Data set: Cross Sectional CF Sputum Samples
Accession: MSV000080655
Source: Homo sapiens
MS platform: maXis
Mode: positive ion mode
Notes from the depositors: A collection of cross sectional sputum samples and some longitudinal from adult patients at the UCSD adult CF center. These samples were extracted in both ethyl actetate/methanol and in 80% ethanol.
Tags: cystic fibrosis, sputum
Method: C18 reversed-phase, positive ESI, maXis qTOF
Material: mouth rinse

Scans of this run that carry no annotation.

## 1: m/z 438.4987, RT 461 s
strong (>30%): 438.4982
medium (5-30%): 91.0357 156.1230 178.0100 184.8758 186.8735 189.0867 190.0091 191.0547 198.9441 214.2432 219.7781 242.2708 244.8397 256.2171 332.1744 364.9676 378.1566

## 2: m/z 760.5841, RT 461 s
strong (>30%): 184.0639
medium (5-30%): 115.0591 121.0839 138.0361 204.0794 225.0943 226.9416 232.0853 293.2833 296.8518 311.2398 314.2816 341.3014 365.3057 380.9412 420.3499 546.9099 760.5854

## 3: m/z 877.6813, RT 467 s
strong (>30%): 184.0625
medium (5-30%): 104.0899 146.9677 155.0540 156.0285 186.0671 219.1006 222.1184 231.0415 260.1106 335.7089 342.0949 441.8272 493.3791 553.3532 606.8242 816.6140 875.7980

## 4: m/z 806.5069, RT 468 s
strong (>30%): 184.0618 220.1689
medium (5-30%): 54.9293 119.0685 137.1218 176.7864 206.8829 218.9034 221.1711 357.1330 361.2679 371.1837 389.3048 474.8516 521.2530 587.5964 621.4846 806.5024

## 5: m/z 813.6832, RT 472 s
strong (>30%): 184.0624
medium (5-30%): 135.0947 172.9666 179.0219 184.0091 185.0634 207.9913 274.0876 276.1442 292.0928 337.2624 339.2843 361.2702 630.6234 663.0117 729.8641 740.6608 757.7348

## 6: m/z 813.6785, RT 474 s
strong (>30%): 184.0611
medium (5-30%): 124.0664 124.9827 138.0421 150.1180 166.0380 168.0534 183.8753 204.0829 205.1806 215.0411 274.0874 279.2582 337.0944 363.9629 366.1287 552.8483 649.0101

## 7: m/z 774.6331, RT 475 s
strong (>30%): 184.0615
medium (5-30%): 91.9638 104.0943 124.9849 169.8484 173.2046 185.0674 187.1343 281.0249 315.1623 361.2750 415.0597 483.7956 568.7737 604.5247 633.5857 678.0680 774.6273
